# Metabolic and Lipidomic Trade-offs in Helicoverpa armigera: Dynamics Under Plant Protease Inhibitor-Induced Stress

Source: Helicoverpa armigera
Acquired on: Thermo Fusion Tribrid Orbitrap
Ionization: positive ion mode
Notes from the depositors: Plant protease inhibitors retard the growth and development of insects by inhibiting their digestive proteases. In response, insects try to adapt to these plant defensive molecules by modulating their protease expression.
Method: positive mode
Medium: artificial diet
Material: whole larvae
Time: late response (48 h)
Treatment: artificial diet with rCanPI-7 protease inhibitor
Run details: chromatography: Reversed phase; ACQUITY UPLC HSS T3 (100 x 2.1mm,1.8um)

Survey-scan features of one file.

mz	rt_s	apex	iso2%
795.5758	678	1.4e6	-
1187.3638	678	8.5e5	-
1198.3553	678	4.6e5	-
805.5566	678	4.4e5	-
784.6768	678	4.4e5	-
554.5144	678	4.2e5	-
808.5873	679	1.0e6	-
1172.8432	679	4.9e5	-
620.5252	679	3.1e5	-
829.6250	679	2.9e5	-
794.6043	679	2.9e5	-
706.5951	681	1.4e6	-
807.0694	683	1.1e6	-
794.0605	683	1.0e6	-
822.5400	683	6.4e5	-
594.5090	683	6.3e5	-
502.3161	683	2.7e5	-
612.5925	685	1.4e6	-
610.5411	685	8.5e5	-
874.5561	685	8.4e5	-
738.5893	685	7.8e5	-
755.6053	685	5.8e5	-
485.2896	685	3.6e5	-
848.5397	685	3.3e5	-
828.6232	686	4.7e5	-
702.5437	686	4.5e5	-
468.4773	686	4.1e5	-
510.4880	686	2.7e5	-
295.2265	686	2.5e5	-
446.1197	686	2.5e5	-
881.5956	686	1.9e5	-
535.4717	686	1.8e5	-
705.5803	688	9.9e5	-
769.5833	688	7.6e5	-
832.5825	688	6.1e5	-
561.4878	688	6.0e5	-
591.4986	688	5.4e5	-
1185.7340	688	4.6e5	-
692.5218	688	4.5e5	-
790.5587	688	4.2e5	-
556.5298	688	4.1e5	-
613.4804	688	3.7e5	-
739.5086	688	2.9e5	-
762.6095	688	2.8e5	-
612.5561	688	2.4e5	-
748.5265	690	1.4e6	-
560.5016	690	1.1e6	-
739.5728	690	1.0e6	-
711.5402	690	8.2e5	-
544.5086	690	7.4e5	-
640.6243	690	7.0e5	-
756.6088	690	4.1e5	-
572.4884	690	3.0e5	-
614.4840	690	2.9e5	-
551.5230	690	2.5e5	-
729.6397	691	2.8e5	-
855.6280	691	2.4e5	-
603.5162	691	2.3e5	-
498.4594	691	2.2e5	-
311.2578	691	1.5e5	-
532.5088	693	8.3e5	-
746.6125	693	4.6e5	-
568.5303	693	4.0e5	-
550.5193	693	3.7e5	-
729.6291	695	9.0e5	-
603.5343	695	8.5e5	-
744.5864	695	5.9e5	-
674.5356	695	5.2e5	-
1177.0085	695	4.9e5	-
729.6218	695	4.9e5	-
711.5797	695	2.1e5	-
599.5034	696	1.0e6	-
745.5171	696	5.0e5	-
610.5299	696	4.7e5	-
415.3568	696	2.6e5	-
410.4354	696	2.3e5	-
745.5062	696	2.1e5	-
856.1276	696	1.8e5	-
754.5759	698	1.4e6	-
655.4706	698	1.0e6	-
634.5718	698	7.6e5	-
497.4562	698	5.9e5	-
772.6245	698	3.3e5	-
514.4831	698	2.5e5	-
573.5243	698	2.5e5	-
590.5505	698	2.5e5	-
662.5729	698	2.3e5	-
833.6143	698	2.0e5	-
313.2733	698	1.3e5	-
714.5432	700	1.4e6	-
744.5938	700	1.2e6	-
792.5499	700	3.3e5	-
1199.9788	700	3.1e5	-
595.5292	700	2.5e5	-
926.7445	700	2.5e5	-
529.5017	700	1.3e5	-
661.5512	700	1.2e5	-
794.5661	701	1.5e6	-
532.4394	701	1.1e6	-
515.4127	701	6.8e5	-
771.5933	701	6.1e5	-
788.5166	701	5.1e5	-
794.6277	701	4.4e5	-
792.5956	701	3.2e5	-
732.5726	701	2.5e5	-
638.5522	701	1.6e5	-
570.4572	701	1.1e5	-
583.4698	703	8.7e5	-
511.4720	703	8.2e5	-
578.5136	703	8.0e5	-
567.5350	703	5.3e5	-
568.5399	703	4.9e5	-
656.5826	703	3.8e5	-
795.6334	703	3.6e5	-
820.5829	703	1.6e5	-
537.5354	705	1.4e6	-
528.4986	705	3.8e5	-
692.5780	705	2.1e5	-
622.5400	707	7.7e5	-
772.0776	707	4.8e5	-
783.0699	707	3.7e5	-
1187.7496	708	7.6e5	-
768.0759	708	4.7e5	-
716.5585	708	3.4e5	-
1152.8720	708	3.3e5	-
836.6164	708	1.9e5	-
731.6404	710	1.4e6	-
702.5443	710	1.3e6	-
740.5587	710	9.9e5	-
663.4837	710	8.9e5	-
691.5753	710	2.9e5	-
582.5455	712	1.5e6	-
576.5353	712	1.4e6	-
708.5119	712	1.3e6	-
564.5352	712	1.3e6	-
707.4906	712	1.2e6	-
607.3897	712	7.3e5	-
552.5348	712	6.4e5	-
742.4965	712	4.5e5	-
781.5872	712	4.4e5	-
794.6067	712	3.7e5	-
760.6491	712	3.1e5	-
594.5684	712	1.7e5	-
731.5684	713	1.5e6	-
731.6562	713	6.7e5	-
745.6123	713	5.8e5	-
680.4459	713	5.7e5	-
596.5889	713	5.5e5	-
452.4827	713	4.5e5	-
534.5245	713	3.1e5	-
680.5247	713	2.7e5	-
704.5596	717	7.4e5	-
735.6178	717	7.3e5	-
781.0876	717	4.6e5	-
610.1844	719	7.1e5	-
798.0934	719	5.6e5	-
584.5255	719	5.1e5	-
785.0868	719	4.4e5	-
772.6297	719	4.1e5	-
796.6211	720	9.1e5	-
590.5142	720	7.8e5	-
766.6194	720	4.7e5	-
197.1505	720	2.1e5	-
772.6101	720	2.1e5	-
678.5579	720	2.0e5	-
293.2474	722	1.5e6	-
313.2735	722	1.1e6	-
729.4262	722	8.7e5	-
753.5609	722	7.2e5	-
824.5574	722	6.2e5	-
660.5774	722	5.7e5	-
593.5141	722	5.6e5	-
584.5614	724	1.2e6	-
768.5516	726	1.0e6	-
563.5037	726	5.9e5	-
580.5300	726	5.4e5	-
786.5230	726	5.3e5	-
830.6383	726	4.7e5	-
202.0777	726	4.3e5	-
810.5879	727	1.5e6	-
600.5199	727	1.3e6	-
339.2891	727	1.2e6	-
658.4893	727	5.4e5	-
756.6352	727	5.1e5	-
797.6251	727	4.1e5	-
572.5401	727	3.1e5	-
777.5608	727	2.9e5	-
786.6566	729	1.2e6	-
596.5614	729	7.1e5	-
641.6272	729	6.0e5	-
657.4853	729	5.5e5	-
780.1003	729	5.2e5	-
578.5508	729	5.1e5	-
1181.0389	729	4.5e5	-
835.6020	729	4.1e5	-
582.5822	729	3.8e5	-
314.2768	729	2.7e5	-
825.5605	729	2.3e5	-
560.5402	731	7.7e5	-
668.6554	731	4.1e5	-
781.5908	731	3.4e5	-
763.6333	732	9.2e5	-
598.5407	732	4.2e5	-
772.6137	732	2.9e5	-
927.7477	732	2.5e5	-
751.5724	732	2.5e5	-
794.1984	732	2.0e5	-
780.6342	734	8.2e5	-
776.5580	734	7.1e5	-
630.5432	734	4.3e5	-
755.6040	734	3.9e5	-
709.4991	734	3.2e5	-
1189.7593	734	2.5e5	-
718.5753	734	2.3e5	-
663.5750	734	1.9e5	-
946.7703	734	1.6e5	-
764.5560	736	4.5e5	-
794.5671	736	4.3e5	-
870.6618	736	3.3e5	-
280.2350	736	2.9e5	-
438.4669	736	2.6e5	-
748.5852	738	1.0e6	-
838.6321	738	6.6e5	-
809.0846	738	5.7e5	-
778.6399	738	3.9e5	-
831.6412	738	1.9e5	-
796.5830	739	8.9e5	-
485.2897	739	7.2e5	-
502.3163	739	5.4e5	-
629.5120	739	2.2e5	-
866.5417	739	1.1e5	-
779.6043	741	1.5e6	-
797.6134	741	8.9e5	-
876.5701	741	8.3e5	-
834.5986	741	6.7e5	-
626.5356	741	5.7e5	-
760.6283	741	5.7e5	-
809.6141	741	4.3e5	-
790.6406	741	1.9e5	-
850.5547	741	1.9e5	-
804.5510	741	1.6e5	-
666.6394	741	1.4e5	-
752.5571	743	1.5e6	-
767.6038	743	1.4e6	10
597.4854	743	5.1e5	-
598.5771	743	4.1e5	-
632.5594	743	3.9e5	-
614.5485	743	2.6e5	-
654.6033	743	2.0e5	-
852.6481	743	1.8e5	-
765.6418	743	1.7e5	-
657.5066	745	1.4e6	8
592.5667	745	1.4e6	-
912.5002	745	8.2e5	18
261.2211	745	5.0e5	-
659.4833	745	4.6e5	-
1184.0025	745	4.1e5	-
650.5717	745	3.8e5	-
415.3569	745	3.0e5	-
571.4701	745	2.9e5	-
602.5483	745	2.6e5	-
433.3676	745	2.6e5	-
565.5192	745	2.4e5	-
607.4701	745	2.2e5	-
679.4307	745	2.2e5	-
774.5398	745	1.7e5	-
243.2106	745	1.7e5	-
631.4699	745	1.2e5	-
528.4986	745	1.0e5	-
406.3291	745	8.7e4	-
1181.0638	747	9.0e5	-
693.5642	747	5.6e5	-
1155.0478	747	4.5e5	-
566.5141	747	3.6e5	-
800.6605	747	1.9e5	-
431.3518	747	1.6e5	-
1185.0673	747	1.2e5	-
533.3402	747	1.1e5	-
465.1434	747	9.6e4	-
688.6088	748	1.3e6	-
562.5559	748	7.7e5	-
684.2034	748	5.9e5	-
596.5691	748	4.1e5	-
856.6823	748	3.3e5	-
467.3012	748	1.3e5	-
281.2474	748	9.8e4	-
783.6386	748	8.3e4	-
595.5300	750	1.5e6	-
480.5138	750	6.2e5	-
633.4856	750	5.7e5	-
685.2038	750	4.3e5	-
686.2002	750	3.3e5	-
827.6356	750	1.6e5	-
900.7282	750	9.9e4	-
804.6280	750	8.4e4	-
797.6260	752	4.2e5	-
1184.0594	752	2.1e5	-
727.5884	752	1.3e5	-
445.2880	752	1.1e5	-
624.2365	752	9.7e4	-
659.5010	754	7.9e5	-
711.5142	754	4.3e5	-
341.3047	754	4.0e5	-
429.3725	754	2.4e5	-
548.5038	754	1.7e5	-
664.6242	754	1.4e5	-
636.5914	754	1.2e5	-
693.5814	754	1.0e5	-
582.5825	755	5.8e5	-
524.5399	755	2.3e5	-
525.5433	755	1.4e5	-
948.7860	755	1.4e5	-
665.6275	755	1.1e5	-
311.2578	755	9.3e4	-
511.4721	755	9.3e4	-
669.5434	757	3.2e5	-
828.6511	757	2.4e5	-
748.5859	757	2.3e5	-
829.6544	757	2.2e5	-
929.7637	759	1.4e6	-
822.5979	759	5.5e5	-
606.5825	759	5.5e5	-
926.7440	759	5.0e5	-
800.5570	759	3.3e5	-
792.5883	759	2.6e5	-
668.6187	759	2.0e5	-
634.5749	759	1.6e5	-
876.7293	759	1.5e5	-
890.7444	759	1.5e5	-
923.7747	759	1.5e5	-
552.5348	759	1.1e5	-
809.6150	759	9.4e4	-
848.7335	759	7.3e4	-
624.5927	761	8.7e5	-
588.5716	761	3.8e5	-
782.6062	761	2.9e5	-
788.5490	761	2.2e5	-
646.5746	761	1.5e5	-
625.6231	761	1.5e5	-
946.7712	761	1.2e5	-
279.1588	761	7.7e4	-
728.6185	761	6.8e4	-
576.5717	763	1.4e6	7
788.6598	763	7.4e5	-
933.7164	763	6.7e5	-
788.5611	763	4.7e5	-
658.5746	763	3.7e5	-
197.1527	763	3.1e5	-
666.5676	763	3.1e5	-
804.6569	763	2.9e5	-
802.5693	763	2.0e5	-
769.6191	763	1.7e5	-
197.4034	763	1.6e5	-
463.4873	763	1.4e5	-
870.5562	763	1.3e5	-
600.5719	763	1.1e5	-
555.3534	763	1.0e5	-
656.6185	763	1.0e5	-
805.5540	763	9.1e4	-
1186.0747	763	9.0e4	-
626.5722	764	8.0e5	-
616.5641	764	7.2e5	-
789.5760	764	5.7e5	-
631.5275	764	2.9e5	-
633.5072	764	2.8e5	-
826.5727	764	2.8e5	-
826.6339	764	2.8e5	-
197.1556	764	2.3e5	-
880.5934	764	2.1e5	-
854.6665	764	1.7e5	-
740.6394	764	1.6e5	-
920.7558	764	1.6e5	-
810.0909	764	1.6e5	-
622.5773	764	1.6e5	-
817.6168	764	1.2e5	-
577.3669	764	1.2e5	-
197.4062	764	1.1e5	-
755.5967	764	9.0e4	-
947.5770	764	8.6e4	-
794.6038	766	9.1e5	-
823.6303	766	8.4e5	15
746.6061	766	7.0e5	15
832.6536	766	4.8e5	-
811.1006	766	4.5e5	-
811.6286	766	3.0e5	-
766.6552	766	1.7e5	-
767.6586	766	1.5e5	-
793.5907	766	1.4e5	-
824.5580	766	9.4e4	-
774.5567	766	8.8e4	-
782.0909	768	1.8e5	-
795.2241	768	1.3e5	-
798.0924	768	1.2e5	-
556.4421	768	8.4e4	-
878.5863	770	1.3e6	-
659.5228	770	5.1e5	-
796.1092	770	3.9e5	-
849.6074	770	3.8e5	-
799.6080	770	3.5e5	-
946.5736	770	2.0e5	-
